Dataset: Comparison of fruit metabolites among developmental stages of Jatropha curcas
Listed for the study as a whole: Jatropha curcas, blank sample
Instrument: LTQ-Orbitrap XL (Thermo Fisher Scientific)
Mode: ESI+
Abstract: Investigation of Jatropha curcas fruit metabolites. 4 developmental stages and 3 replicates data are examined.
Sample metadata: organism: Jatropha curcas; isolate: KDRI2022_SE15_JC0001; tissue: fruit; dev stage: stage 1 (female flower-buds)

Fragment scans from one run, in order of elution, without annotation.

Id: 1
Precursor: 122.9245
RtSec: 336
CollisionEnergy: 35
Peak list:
96.939(43)
98.581(100)
117.002(14)
118.164(22)
$$$$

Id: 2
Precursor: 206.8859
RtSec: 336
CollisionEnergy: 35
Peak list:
122.986(100)
$$$$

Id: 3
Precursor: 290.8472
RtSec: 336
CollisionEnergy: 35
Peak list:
206.851(100)
$$$$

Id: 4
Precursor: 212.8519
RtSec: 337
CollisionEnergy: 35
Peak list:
194.961(17)
196.039(100)
$$$$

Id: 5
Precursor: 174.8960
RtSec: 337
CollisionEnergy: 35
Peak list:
70.078(12)
114.146(4)
116.078(73)
157.068(99)
158.123(100)
$$$$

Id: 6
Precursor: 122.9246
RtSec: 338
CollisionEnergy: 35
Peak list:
78.140(100)
84.087(67)
92.255(30)
100.747(68)
114.128(32)
117.277(45)
$$$$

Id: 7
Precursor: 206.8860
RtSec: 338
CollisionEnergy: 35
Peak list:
122.905(100)
$$$$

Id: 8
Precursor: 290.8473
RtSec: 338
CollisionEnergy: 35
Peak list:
206.830(100)
$$$$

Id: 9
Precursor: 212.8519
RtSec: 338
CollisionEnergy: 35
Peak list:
195.020(15)
196.112(100)
$$$$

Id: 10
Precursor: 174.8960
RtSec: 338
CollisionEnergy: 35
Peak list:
60.076(49)
112.081(7)
114.090(6)
116.082(65)
130.116(45)
140.045(5)
157.096(72)
158.088(100)
$$$$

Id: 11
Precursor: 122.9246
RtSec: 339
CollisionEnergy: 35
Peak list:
84.117(9)
92.091(100)
96.906(7)
117.133(11)
118.069(8)
$$$$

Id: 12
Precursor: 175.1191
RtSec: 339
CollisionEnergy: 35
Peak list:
60.048(47)
70.085(12)
112.120(8)
115.992(66)
130.126(39)
157.060(65)
158.113(100)
159.085(7)
$$$$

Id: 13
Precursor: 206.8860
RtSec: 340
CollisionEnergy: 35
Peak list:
122.910(100)
$$$$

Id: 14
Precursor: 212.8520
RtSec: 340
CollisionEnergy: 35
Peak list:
195.122(18)
196.055(100)
$$$$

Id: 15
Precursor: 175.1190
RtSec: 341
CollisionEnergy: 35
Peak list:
60.060(51)
112.146(8)
116.016(68)
130.117(43)
157.173(69)
158.081(100)
159.119(8)
$$$$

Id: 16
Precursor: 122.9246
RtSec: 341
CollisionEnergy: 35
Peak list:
66.889(6)
72.106(19)
84.110(9)
92.057(100)
117.111(15)
$$$$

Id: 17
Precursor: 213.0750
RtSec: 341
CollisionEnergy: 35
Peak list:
195.153(19)
196.078(100)
197.035(5)
$$$$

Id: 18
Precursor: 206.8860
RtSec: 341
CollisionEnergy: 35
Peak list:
123.014(100)
$$$$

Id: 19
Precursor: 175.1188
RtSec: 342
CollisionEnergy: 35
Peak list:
60.048(50)
70.042(13)
112.147(8)
116.016(65)
130.073(40)
157.118(62)
158.123(100)
159.173(7)
$$$$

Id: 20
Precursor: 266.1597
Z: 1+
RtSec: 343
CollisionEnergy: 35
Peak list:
85.095(10)
87.081(5)
97.055(9)
99.116(21)
101.097(8)
103.110(5)
104.081(100)
109.020(5)
115.073(8)
117.143(6)
122.114(11)
127.084(21)
129.127(4)
141.090(5)
144.128(4)
153.099(6)
171.077(8)
181.957(7)
189.044(6)
$$$$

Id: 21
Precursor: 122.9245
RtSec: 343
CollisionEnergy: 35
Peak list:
67.048(6)
81.106(8)
84.113(13)
85.026(5)
92.056(100)
95.129(11)
106.081(12)
$$$$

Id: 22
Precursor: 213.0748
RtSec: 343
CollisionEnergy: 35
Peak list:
195.113(26)
196.088(100)
$$$$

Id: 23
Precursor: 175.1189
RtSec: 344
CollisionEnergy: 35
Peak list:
60.049(50)
112.033(8)
116.063(64)
130.072(41)
157.043(62)
158.118(100)
$$$$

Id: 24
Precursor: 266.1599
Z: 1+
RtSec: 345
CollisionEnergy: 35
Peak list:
81.040(5)
85.100(12)
97.096(10)
99.122(18)
101.016(10)
104.078(100)
105.129(6)
109.117(5)
111.095(5)
115.029(4)
117.021(7)
122.047(32)
126.976(23)
129.078(5)
141.146(6)
144.081(18)
145.074(5)
153.146(6)
171.173(11)
189.036(6)
$$$$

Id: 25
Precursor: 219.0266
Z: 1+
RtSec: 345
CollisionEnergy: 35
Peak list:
76.944(4)
95.027(10)
113.113(5)
119.156(7)
121.128(23)
128.114(4)
130.099(65)
132.999(11)
135.141(25)
137.101(6)
146.071(4)
146.969(7)
149.195(22)
157.041(32)
159.054(9)
161.136(5)
163.149(21)
172.125(6)
175.193(10)
177.221(9)
178.052(9)
184.214(5)
189.225(100)
191.076(14)
199.932(57)
201.088(63)
202.055(15)
203.133(40)
$$$$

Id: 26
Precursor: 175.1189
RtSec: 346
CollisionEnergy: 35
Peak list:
60.049(49)
112.119(7)
116.034(63)
130.087(44)
157.102(63)
158.099(100)
159.190(8)
$$$$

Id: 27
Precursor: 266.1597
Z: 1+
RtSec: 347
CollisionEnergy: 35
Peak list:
81.032(4)
84.989(13)
87.080(11)
97.081(8)
99.084(23)
101.090(10)
102.943(6)
104.050(100)
109.050(7)
110.976(6)
114.995(5)
117.038(6)
123.114(4)
124.951(5)
127.033(24)
129.120(7)
141.057(7)
145.104(6)
153.183(8)
171.124(13)
189.038(7)
$$$$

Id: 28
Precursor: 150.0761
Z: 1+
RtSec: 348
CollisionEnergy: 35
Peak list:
86.050(18)
87.046(5)
104.063(100)
114.075(7)
132.068(98)
$$$$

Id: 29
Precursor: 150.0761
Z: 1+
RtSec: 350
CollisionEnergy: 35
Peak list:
86.093(15)
87.037(5)
104.039(100)
114.032(8)
132.073(87)
133.107(7)
$$$$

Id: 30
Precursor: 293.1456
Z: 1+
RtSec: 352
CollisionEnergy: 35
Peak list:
130.134(4)
147.075(100)
221.088(7)
$$$$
